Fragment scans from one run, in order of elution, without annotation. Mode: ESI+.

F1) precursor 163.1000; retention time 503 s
(72.9373) 2986; (90.9476) 1058; (105.0333) 931; (113.9635) 9893; (122.0712) 492; (131.9741) 4033; (163.0975) 10000

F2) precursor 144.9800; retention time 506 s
(62.9294) 1969; (103.9555) 1271; (121.9660) 10000

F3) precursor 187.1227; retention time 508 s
(55.9270) 248; (59.0262) 243; (83.0856) 450; (85.0346) 282; (88.0216) 1886; (122.9644) 2581; (145.9804) 587; (187.1227) 10000

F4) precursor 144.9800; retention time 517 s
(62.9294) 2067; (103.9555) 1268; (121.9660) 10000

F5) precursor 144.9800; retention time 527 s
(62.9294) 2035; (103.9555) 1289; (121.9660) 10000; (144.9818) 410

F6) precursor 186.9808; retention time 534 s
(64.9657) 1065; (83.0857) 1642; (88.0215) 10000; (122.9642) 9666

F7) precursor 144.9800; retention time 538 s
(62.9294) 1958; (103.9554) 1091; (121.9660) 10000

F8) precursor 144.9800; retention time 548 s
(62.9294) 1998; (103.9555) 1427; (121.9661) 10000

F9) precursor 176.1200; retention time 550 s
(52.0367) 457; (62.9060) 499; (82.1125) 534; (133.0755) 690; (134.0964) 743; (135.0664) 623; (135.9264) 668; (153.9364) 917; (172.2222) 712; (176.1181) 10000

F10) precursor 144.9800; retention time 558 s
(62.9294) 1888; (103.9553) 1421; (121.9660) 10000

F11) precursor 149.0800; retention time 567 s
(53.0391) 333; (68.0498) 909; (108.0556) 430; (109.0756) 464; (110.1511) 335; (149.0821) 10000

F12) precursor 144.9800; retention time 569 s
(62.9294) 2079; (103.9555) 1324; (121.9661) 10000; (144.9823) 517

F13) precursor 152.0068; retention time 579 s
(54.0699) 685; (64.9083) 768; (68.0496) 1039; (88.0043) 10000; (89.0021) 1041; (97.0096) 2015; (102.8486) 835; (111.0197) 1731; (115.9641) 856; (116.9331) 803; (138.9801) 1378

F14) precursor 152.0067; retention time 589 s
(70.9579) 409; (88.0043) 10000; (89.0023) 737; (97.0096) 3264; (98.0072) 484; (100.0140) 1864; (111.0202) 867; (111.0552) 486; (115.9641) 1707; (133.9747) 694

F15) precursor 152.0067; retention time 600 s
(88.0042) 10000; (89.0022) 1276; (97.0094) 8599; (98.0071) 1310; (100.0143) 1293; (111.0197) 964; (115.9639) 1542; (118.0906) 804; (133.9740) 1202; (138.9786) 942

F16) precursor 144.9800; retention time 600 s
(62.9294) 1592; (103.9554) 1587; (121.9660) 10000

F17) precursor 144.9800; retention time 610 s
(62.9294) 1935; (103.9555) 1252; (121.9660) 10000

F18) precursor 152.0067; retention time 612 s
(68.0501) 550; (88.0043) 10000; (89.0021) 1434; (97.0098) 6235; (111.0203) 894; (115.9645) 1110; (133.9755) 912

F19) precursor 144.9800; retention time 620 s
(62.9294) 1899; (103.9556) 1205; (121.9661) 10000; (144.9820) 444

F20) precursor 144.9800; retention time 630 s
(62.9294) 1794; (103.9554) 1628; (121.9660) 10000

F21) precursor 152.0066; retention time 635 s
(68.0498) 897; (85.9844) 1118; (88.0042) 10000; (97.0096) 5615; (100.0140) 969; (111.0207) 1214; (115.9644) 2134; (133.9751) 1045

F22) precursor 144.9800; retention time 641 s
(62.9294) 2003; (103.9555) 1598; (121.9660) 10000

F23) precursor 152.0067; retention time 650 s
(88.0042) 10000; (89.0020) 1207; (97.0093) 4395; (103.8710) 1015; (115.9639) 1320

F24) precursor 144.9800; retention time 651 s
(62.9295) 1523; (103.9558) 1008; (121.9661) 10000; (144.9816) 460

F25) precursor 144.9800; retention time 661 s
(62.9294) 2057; (103.9556) 1576; (121.9661) 10000

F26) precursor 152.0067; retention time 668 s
(88.0042) 10000; (89.0020) 2272; (97.0095) 2827; (100.0137) 1694; (119.9739) 1268

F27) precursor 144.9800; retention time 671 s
(62.9294) 2079; (103.9557) 1042; (121.9661) 10000; (144.9823) 459

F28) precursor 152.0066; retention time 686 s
(67.0730) 763; (88.0044) 10000; (89.0021) 1281; (90.1112) 825; (97.0095) 5806; (100.0141) 1803; (110.1368) 820; (111.0203) 1036; (115.9641) 1917; (138.9795) 1133

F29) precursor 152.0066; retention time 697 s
(88.0041) 10000; (89.0020) 1847; (97.0096) 4109; (100.0139) 1823; (111.0201) 1002; (115.9642) 1201; (133.9742) 1611

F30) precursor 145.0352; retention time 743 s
(84.9598) 1324; (97.0076) 747; (121.9661) 1963; (122.0192) 10000

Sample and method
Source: Rattus
MS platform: Q Exactive
Preparation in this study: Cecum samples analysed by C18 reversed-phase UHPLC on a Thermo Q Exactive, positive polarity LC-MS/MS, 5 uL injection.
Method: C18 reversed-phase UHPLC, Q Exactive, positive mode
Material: standard mix
Run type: standard
Data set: SEED - Rat Cecum
